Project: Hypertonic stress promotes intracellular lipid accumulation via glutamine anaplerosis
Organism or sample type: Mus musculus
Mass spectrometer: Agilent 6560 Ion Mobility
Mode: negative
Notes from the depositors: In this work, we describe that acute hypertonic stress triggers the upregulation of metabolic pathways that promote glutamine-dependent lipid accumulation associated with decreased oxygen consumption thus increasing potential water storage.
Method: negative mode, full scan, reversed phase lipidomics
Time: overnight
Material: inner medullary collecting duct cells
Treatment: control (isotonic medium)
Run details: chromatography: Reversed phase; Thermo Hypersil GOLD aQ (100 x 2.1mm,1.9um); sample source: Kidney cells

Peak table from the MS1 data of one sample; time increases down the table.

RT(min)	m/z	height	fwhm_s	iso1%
3.53	769.042	7.7e3	44	-
3.54	359.001	1.2e4	56	-
3.54	537.020	1.2e4	42	-
3.54	587.022	1.1e4	36	-
3.54	419.010	1.1e4	9	-
3.54	495.018	1.0e4	44	-
3.54	439.010	1.0e4	43	-
3.54	573.025	9.9e3	41	37
3.54	727.036	9.2e3	35	-
3.54	671.035	9.1e3	40	-
3.54	427.011	8.9e3	33	-
3.54	603.026	8.7e3	43	-
3.54	731.040	8.3e3	43	-
3.54	779.042	8.2e3	39	-
3.54	393.008	8.2e3	47	-
3.54	785.044	7.9e3	38	43
3.54	817.048	7.7e3	42	41
3.54	295.002	7.7e3	30	-
3.56	433.012	1.3e4	55	-
3.56	611.028	1.1e4	42	33
3.56	511.021	1.1e4	45	-
3.56	449.013	1.1e4	51	-
3.56	379.007	1.0e4	45	-
3.56	553.021	9.9e3	42	-
3.56	493.017	9.9e3	37	-
3.56	711.035	9.6e3	37	33
3.56	733.039	8.3e3	40	-
3.56	315.001	7.8e3	10	-
3.58	531.018	1.1e4	44	-
3.58	559.024	1.1e4	44	-
3.58	469.018	1.1e4	32	-
3.58	479.018	1.0e4	49	-
3.58	705.036	9.1e3	34	-
3.58	639.033	9.1e3	41	-
3.58	429.014	8.9e3	47	-
3.58	571.024	8.4e3	43	-
3.59	577.025	1.1e4	47	-
3.59	471.013	1.0e4	47	-
3.59	591.027	9.9e3	46	-
3.59	637.029	9.4e3	40	-
3.59	539.022	9.4e3	48	-
3.59	645.030	9.3e3	43	-
3.59	525.022	8.8e3	52	-
3.59	321.004	8.6e3	18	-
3.59	729.038	8.4e3	39	-
3.59	763.041	8.2e3	44	-
3.59	292.994	7.6e3	11	-
3.61	257.175	1.2e4	15	-
3.61	411.010	1.0e4	49	-
3.61	655.033	8.9e3	50	-
3.61	807.044	7.7e3	44	-
3.61	829.048	7.7e3	39	-
3.63	601.026	1.2e4	38	-
3.63	447.015	1.0e4	43	-
3.63	489.015	1.0e4	36	-
3.63	709.036	9.6e3	39	-
3.63	599.024	9.3e3	45	-
3.63	607.029	9.0e3	43	-
3.63	284.998	8.7e3	22	-
3.63	681.033	8.3e3	40	-
3.63	457.014	8.3e3	51	-
3.63	771.044	8.1e3	41	-
3.63	747.041	8.1e3	42	-
3.64	549.020	1.1e4	39	-
3.64	581.023	1.0e4	41	-
3.64	707.037	9.5e3	42	-
3.64	459.015	9.3e3	42	-
3.64	589.027	9.3e3	14	-
3.64	649.030	9.2e3	43	-
3.64	789.043	8.4e3	39	-
3.64	803.045	8.3e3	45	-
3.64	821.046	8.1e3	40	-
3.66	280.998	9.8e3	17	-
3.66	585.024	9.3e3	40	-
3.66	605.026	9.0e3	36	-
3.66	567.022	9.0e3	42	-
3.66	685.035	8.4e3	38	-
3.66	811.047	8.1e3	40	-
3.66	783.044	8.0e3	43	-
3.66	767.042	7.8e3	44	-
3.66	586.315	7.6e3	18	-
3.68	443.013	1.1e4	40	-
3.68	523.017	9.5e3	43	-
3.68	309.173	9.5e3	12	-
3.68	773.042	8.6e3	39	-
3.68	777.042	8.2e3	39	-
3.69	717.038	8.1e3	40	-
3.69	745.038	8.0e3	39	-
3.69	843.049	7.7e3	46	-
3.69	315.005	7.6e3	12	-
3.69	298.994	7.6e3	5	-
3.71	735.041	7.8e3	50	-
3.73	801.046	8.0e3	44	-
3.76	194.082	9.9e3	6	-
3.76	355.015	9.4e3	26	-
3.76	262.995	9.2e3	8	-
3.76	347.001	7.7e3	9	-
3.81	271.191	1.5e4	9	-
3.81	353.200	8.9e3	10	-
3.82	421.225	7.7e3	11	-
3.86	959.596	1.0e4	11	61
3.86	929.648	8.2e3	19	-
3.89	231.087	9.2e3	20	-
3.91	161.045	1.9e4	15	-
3.91	176.998	1.3e4	24	-
3.92	606.384	1.0e4	13	35
3.94	145.050	2.0e4	14	-
3.94	481.257	1.3e4	16	-
3.94	1382.997	1.0e4	10	88
3.94	273.014	1.0e4	24	-
3.94	119.035	8.5e3	10	-
3.94	620.400	8.2e3	14	-
3.96	174.956	1.3e4	23	-
3.96	159.066	1.1e4	17	-
3.96	162.983	1.1e4	21	-
3.96	215.092	1.0e4	19	-
3.96	618.385	8.7e3	16	46
3.97	556.329	1.2e4	14	-
3.99	173.045	2.0e4	15	-
3.99	528.274	1.0e4	13	45
3.99	245.102	9.1e3	16	-
4.01	452.276	1.3e4	16	34
4.01	241.008	1.1e4	106	-
4.01	1073.664	8.0e3	13	62
4.04	144.992	1.8e4	26	-
4.04	562.315	9.9e3	22	51
4.06	285.207	1.5e4	13	-
4.06	911.596	1.4e4	13	-
4.07	265.147	1.0e4	9	-
4.09	297.153	9.9e3	13	-
4.09	590.389	7.8e3	19	-
4.11	985.612	2.2e4	13	58
4.11	321.243	1.0e4	30	-
4.11	1049.664	8.9e3	8	64
4.11	912.600	8.2e3	13	-
4.12	424.247	8.3e3	11	-
4.12	150.042	7.6e3	19	-
4.14	297.243	1.7e4	21	-
4.14	578.354	1.1e4	10	37
4.14	552.310	8.8e3	17	-
4.16	295.227	2.1e4	15	23
4.19	566.311	1.2e4	14	37
4.24	389.255	1.6e4	10	-
4.24	317.211	8.6e3	10	-
4.26	595.288	2.2e4	20	36
4.26	961.612	1.9e4	22	53
4.26	616.328	1.5e4	13	40
4.26	993.594	1.1e4	10	53
4.26	405.286	9.3e3	11	-
4.27	1025.562	1.0e4	12	61
4.31	528.307	1.8e4	15	30
4.31	299.222	1.2e4	13	-
4.31	503.286	8.3e3	22	-
4.39	347.259	9.0e3	13	-
4.41	1001.563	1.3e4	16	62
4.42	568.265	1.3e4	21	40
4.46	409.238	9.8e3	10	-
4.46	514.337	8.4e3	9	-
4.47	504.309	1.2e4	24	33
4.52	410.267	8.2e3	9	-
4.54	571.288	2.0e4	12	31
4.55	269.212	1.1e4	16	-
4.55	337.205	9.1e3	9	-
4.59	488.279	1.1e4	20	-
4.62	488.322	1.5e4	11	35
4.62	559.374	8.5e3	9	-
4.64	552.330	2.2e4	16	33
4.64	534.328	1.0e4	11	-
4.64	286.999	9.0e3	95	-
4.64	383.011	8.4e3	44	-
4.65	319.002	1.1e4	89	-
4.65	242.992	8.3e3	19	-
4.65	281.000	8.1e3	33	-
4.67	387.016	8.2e3	54	-
4.70	146.966	8.0e3	34	-
4.72	369.003	9.2e3	105	-
4.72	254.987	8.2e3	50	-
4.74	297.000	7.6e3	32	-
4.75	650.403	7.9e3	11	-
4.75	273.010	7.6e3	47	-
4.77	464.279	1.2e4	13	-
4.77	236.997	8.4e3	50	-
4.77	483.017	8.0e3	28	-
4.77	381.010	7.6e3	55	-
4.79	451.015	7.8e3	59	-
4.80	417.211	2.1e4	18	33
4.80	530.322	9.6e3	14	-
4.84	355.012	9.7e3	60	-
4.89	321.008	8.3e3	61	-
4.95	512.336	1.4e4	9	-
4.97	997.625	1.1e4	9	65
5.02	608.318	1.7e4	11	41
5.02	557.321	1.3e4	11	-
5.04	1023.640	9.5e3	16	63
5.07	947.609	8.8e3	9	65
5.07	368.317	7.7e3	15	-
5.09	973.625	1.9e4	14	-
5.09	339.290	1.1e4	16	-
5.12	535.305	7.9e3	29	-
5.14	623.320	1.8e4	24	39
